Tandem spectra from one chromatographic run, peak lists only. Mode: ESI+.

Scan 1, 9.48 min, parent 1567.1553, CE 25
# LARGE, > 15 %
184.074
# SMALL, ≤ 15 %
86.097, 125.000, 185.077, 198.090, 758.573, 759.575, 782.572, 784.589, 808.588, 809.593

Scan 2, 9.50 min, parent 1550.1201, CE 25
# LARGE, > 15 %
184.074, 784.588
# SMALL, ≤ 15 %
86.097, 125.001, 185.077, 782.574, 783.576

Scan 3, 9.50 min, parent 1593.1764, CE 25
# LARGE, > 15 %
184.074
# SMALL, ≤ 15 %
86.097, 125.000, 185.077, 198.090, 784.588, 785.592, 808.588, 809.591, 1593.172

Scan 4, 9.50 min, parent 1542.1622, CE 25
# LARGE, > 15 %
184.074, 625.522
# SMALL, ≤ 15 %
86.097, 125.001, 185.078, 198.090, 339.291, 626.525, 758.573, 784.588, 1542.153

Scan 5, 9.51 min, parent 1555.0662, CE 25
# LARGE, > 15 %
184.074, 625.522, 647.504, 788.520
# SMALL, ≤ 15 %
86.097, 120.967, 125.000, 164.009, 185.077, 186.078, 339.291, 626.525, 648.507, 665.515, 745.481, 746.468, 758.574, 784.588, 785.591, 786.595, 787.599, 789.526, 796.587, 808.586

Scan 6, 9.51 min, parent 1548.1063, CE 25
# LARGE, > 15 %
184.074
# SMALL, ≤ 15 %
86.097, 125.000, 146.983, 185.077, 597.489, 598.494, 625.521, 626.526, 780.556, 781.560, 782.572, 784.589, 808.588

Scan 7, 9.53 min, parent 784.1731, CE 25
# LARGE, > 15 %
184.074
# SMALL, ≤ 15 %
86.097, 130.009, 164.013, 185.078, 263.197, 459.913, 553.043, 665.850

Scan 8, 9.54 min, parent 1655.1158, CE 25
# LARGE, > 15 %
339.291, 625.522
# SMALL, ≤ 15 %
79.055, 81.071, 83.086, 91.055, 93.071, 95.086, 105.071, 107.086, 109.102, 119.086, 121.102, 131.086, 133.102, 135.117, 156.372, 184.074, 203.181, 265.254, 269.228, 330.281, 361.277, 393.301, 623.505, 624.512, 626.524, 766.544

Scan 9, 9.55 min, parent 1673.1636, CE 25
# LARGE, > 15 %
184.074, 784.589
# SMALL, ≤ 15 %
86.097, 125.001

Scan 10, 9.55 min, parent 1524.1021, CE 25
# LARGE, > 15 %
184.074
# SMALL, ≤ 15 %
86.097, 125.001, 185.078, 758.573, 784.589, 785.592, 807.574, 808.587, 809.592

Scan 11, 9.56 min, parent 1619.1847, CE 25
# LARGE, > 15 %
184.074
# SMALL, ≤ 15 %
86.097, 104.108, 125.001, 185.077, 198.090, 784.589, 785.590, 808.588, 809.591, 810.603, 834.604, 835.607

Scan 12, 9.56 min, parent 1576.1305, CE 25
# LARGE, > 15 %
184.074
# SMALL, ≤ 15 %
86.097, 125.001, 185.077, 784.588, 785.592, 808.587, 809.591, 810.603

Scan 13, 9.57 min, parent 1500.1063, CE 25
# LARGE, > 15 %
184.074, 784.588
# SMALL, ≤ 15 %
86.097, 125.000

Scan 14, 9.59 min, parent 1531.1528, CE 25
# LARGE, > 15 %
184.074
# SMALL, ≤ 15 %
86.097, 125.000, 185.077, 198.090, 746.572, 747.576, 784.588, 785.591, 1531.153

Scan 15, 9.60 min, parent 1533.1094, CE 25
# LARGE, > 15 %
184.074
# SMALL, ≤ 15 %
86.097, 125.000, 185.077, 186.078, 625.521, 746.573, 747.576, 748.580, 784.588, 785.591, 786.595

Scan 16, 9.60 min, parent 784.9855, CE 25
# LARGE, > 15 %
184.074
# SMALL, ≤ 15 %
86.097, 125.001

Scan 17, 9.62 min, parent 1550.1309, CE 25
# LARGE, > 15 %
184.074
# SMALL, ≤ 15 %
86.097, 125.001, 185.077, 766.578, 784.589, 785.591, 810.602, 833.590, 834.604, 835.609

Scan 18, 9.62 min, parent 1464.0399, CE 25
# LARGE, > 15 %
184.074, 385.275, 575.505
# SMALL, ≤ 15 %
81.071, 86.097, 95.086, 125.001, 185.078, 266.286, 279.269, 364.262, 607.511, 746.572, 747.576, 748.552

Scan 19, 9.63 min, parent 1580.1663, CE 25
# LARGE, > 15 %
184.074
# SMALL, ≤ 15 %
86.097, 104.108, 125.001, 185.077, 198.090, 601.522, 784.588, 796.588, 1580.170

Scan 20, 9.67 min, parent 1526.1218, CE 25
# LARGE, > 15 %
184.074, 784.588
# SMALL, ≤ 15 %
86.097, 125.000, 185.077, 782.572, 783.576, 810.605

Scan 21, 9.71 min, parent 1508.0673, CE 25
# LARGE, > 15 %
120.967, 164.009, 601.521, 602.525, 623.504, 624.508, 625.521, 721.481, 722.484, 764.523, 765.526, 766.531
# SMALL, ≤ 15 %
81.071, 84.944, 85.056, 95.086, 109.102, 123.118, 145.999, 165.013, 184.074, 265.253, 339.291, 439.224, 603.528, 641.516, 642.518, 723.487

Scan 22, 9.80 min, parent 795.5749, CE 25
# LARGE, > 15 %
184.074
# SMALL, ≤ 15 %
86.097, 125.001, 146.982, 185.077, 612.507, 736.502

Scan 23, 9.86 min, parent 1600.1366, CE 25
# LARGE, > 15 %
184.074, 834.604
# SMALL, ≤ 15 %
86.097, 125.001, 146.983, 673.521, 674.523, 797.511, 798.516, 835.607, 856.587, 857.589

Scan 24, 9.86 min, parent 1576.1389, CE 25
# LARGE, > 15 %
184.074, 834.604
# SMALL, ≤ 15 %
86.097, 125.001, 185.077, 810.607, 835.608

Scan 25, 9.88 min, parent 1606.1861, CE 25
# LARGE, > 15 %
184.074
# SMALL, ≤ 15 %
86.097, 104.108, 125.001, 198.090, 772.588, 834.604, 1606.188

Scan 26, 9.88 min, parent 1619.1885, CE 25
# LARGE, > 15 %
184.074
# SMALL, ≤ 15 %
86.097, 104.108, 125.000, 185.077, 198.090, 784.588, 785.592, 834.604, 835.608

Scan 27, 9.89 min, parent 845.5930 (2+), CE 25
# LARGE, > 15 %
184.074, 550.331, 673.519, 797.512, 856.585
# SMALL, ≤ 15 %
80.138, 86.097, 102.129, 125.001, 146.982, 191.874, 244.554, 285.315, 301.558, 500.035, 506.363, 602.528, 649.515, 650.529, 651.533, 674.514, 773.508, 832.587, 834.600, 845.592, 857.584, 900.517, 1140.850

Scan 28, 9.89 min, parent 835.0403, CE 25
# LARGE, > 15 %
184.074
# SMALL, ≤ 15 %
86.097, 125.001

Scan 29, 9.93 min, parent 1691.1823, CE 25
# LARGE, > 15 %
86.097, 146.982, 673.519, 674.523, 797.512, 856.586, 857.589
# SMALL, ≤ 15 %
88.610, 95.173, 168.372, 184.074, 198.090, 214.136, 469.270, 506.362, 513.241, 550.332, 651.539, 652.541, 798.516, 848.619, 856.724, 1691.175

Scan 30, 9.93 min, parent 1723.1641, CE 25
# LARGE, > 15 %
184.074, 834.605
# SMALL, ≤ 15 %
86.097, 125.000, 146.982, 185.078, 198.090, 550.328, 673.521, 674.522, 797.513, 798.512, 835.607, 856.583, 857.587

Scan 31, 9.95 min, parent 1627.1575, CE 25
# LARGE, > 15 %
184.074, 834.604
# SMALL, ≤ 15 %
86.097, 125.001, 146.982, 185.077, 673.520, 674.523, 797.511, 798.514, 835.607, 856.587, 857.588, 858.593

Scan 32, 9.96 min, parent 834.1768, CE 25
# LARGE, > 15 %
184.074, 245.810, 472.715, 672.365
# SMALL, ≤ 15 %
238.280

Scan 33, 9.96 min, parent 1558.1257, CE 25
# LARGE, > 15 %
184.074, 834.604
# SMALL, ≤ 15 %
86.097, 125.000

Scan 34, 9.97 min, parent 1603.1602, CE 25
# LARGE, > 15 %
184.074, 834.604
# SMALL, ≤ 15 %
86.097, 125.001, 185.077, 673.520, 797.512, 835.607, 856.587

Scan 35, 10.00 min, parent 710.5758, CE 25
# LARGE, > 15 %
218.151, 282.226, 323.856, 668.999

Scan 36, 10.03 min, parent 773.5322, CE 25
# LARGE, > 15 %
184.074
# SMALL, ≤ 15 %
86.097, 87.101, 120.967, 125.001, 162.956, 164.009, 185.078, 186.079, 552.509, 632.513, 714.457, 730.489, 773.528

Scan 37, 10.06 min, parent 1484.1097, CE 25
# LARGE, > 15 %
184.074, 734.572
# SMALL, ≤ 15 %
86.097, 125.001

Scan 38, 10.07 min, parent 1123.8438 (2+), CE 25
# LARGE, > 15 %
146.982, 573.487, 697.481, 756.554, 757.558
# SMALL, ≤ 15 %
77.495, 84.059, 86.097, 184.074, 189.129, 198.090, 441.240, 478.331, 551.506, 552.509, 574.492, 698.486, 748.587, 1123.832, 1490.118, 1491.120

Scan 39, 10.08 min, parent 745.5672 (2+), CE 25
# LARGE, > 15 %
184.074, 756.553
# SMALL, ≤ 15 %
86.097, 125.001, 146.982, 185.078, 478.331, 479.333, 551.506, 573.488, 574.492, 604.534, 697.482, 698.489, 734.572, 735.578, 757.557, 1012.780

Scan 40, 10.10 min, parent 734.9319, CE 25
# LARGE, > 15 %
184.074
# SMALL, ≤ 15 %
86.097, 125.001

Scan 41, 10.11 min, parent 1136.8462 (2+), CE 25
# LARGE, > 15 %
86.097, 146.982, 573.487, 599.504, 697.481, 723.497, 756.555, 757.557, 782.571
# SMALL, ≤ 15 %
84.059, 184.074, 198.090, 551.505, 552.505, 570.526, 574.493, 577.521, 600.506, 694.519, 695.521, 698.486, 724.500, 753.595, 754.596, 783.574, 1136.850, 1516.138, 1517.124

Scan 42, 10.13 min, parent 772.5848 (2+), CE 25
# LARGE, > 15 %
184.074
# SMALL, ≤ 15 %
86.097, 125.001, 146.982, 162.957, 185.077, 196.074, 478.330, 504.347, 505.350, 577.522, 578.526, 599.504, 600.508, 713.455, 723.495, 724.501, 760.585, 761.592, 772.593, 782.571, 783.573, 784.582

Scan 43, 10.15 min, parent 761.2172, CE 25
# LARGE, > 15 %
184.074
# SMALL, ≤ 15 %
86.097, 125.000

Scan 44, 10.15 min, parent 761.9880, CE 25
# LARGE, > 15 %
184.074
# SMALL, ≤ 15 %
86.097, 125.000, 185.077

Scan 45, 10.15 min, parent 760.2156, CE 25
# LARGE, > 15 %
184.074
# SMALL, ≤ 15 %
86.097, 125.000

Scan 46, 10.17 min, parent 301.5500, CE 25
# LARGE, > 15 %
123.137, 216.919

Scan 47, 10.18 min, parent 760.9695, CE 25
# LARGE, > 15 %
184.074
# SMALL, ≤ 15 %
86.097, 125.001

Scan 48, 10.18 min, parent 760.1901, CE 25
# LARGE, > 15 %
184.074
# SMALL, ≤ 15 %
86.097, 125.001, 301.371, 614.021

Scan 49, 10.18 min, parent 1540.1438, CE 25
# LARGE, > 15 %
86.097, 184.074, 198.090, 478.331, 504.347, 779.562, 1159.356, 1159.852
# SMALL, ≤ 15 %
104.108, 185.078, 301.540, 479.334, 505.351, 577.522, 651.442, 651.942, 739.457, 760.592, 761.589, 774.602, 780.063, 798.536, 810.606, 922.531, 1054.776, 1080.786, 1160.335, 1540.131

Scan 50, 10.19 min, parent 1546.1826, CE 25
# LARGE, > 15 %
184.074
# SMALL, ≤ 15 %
86.097, 125.001, 185.077, 198.090, 760.588, 783.575, 784.580, 786.604, 1546.182

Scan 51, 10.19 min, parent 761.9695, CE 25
# LARGE, > 15 %
184.074
# SMALL, ≤ 15 %
86.097, 125.001, 185.078

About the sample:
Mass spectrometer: Thermo Q Exactive Plus Orbitrap
This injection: run type: pooled QC; method: positive mode, reversed phase C18; material: Liver; chromatography: Reversed phase; ACQUITY UPLC CSH C18 (100 x 2.1mm,1.7um)
Project: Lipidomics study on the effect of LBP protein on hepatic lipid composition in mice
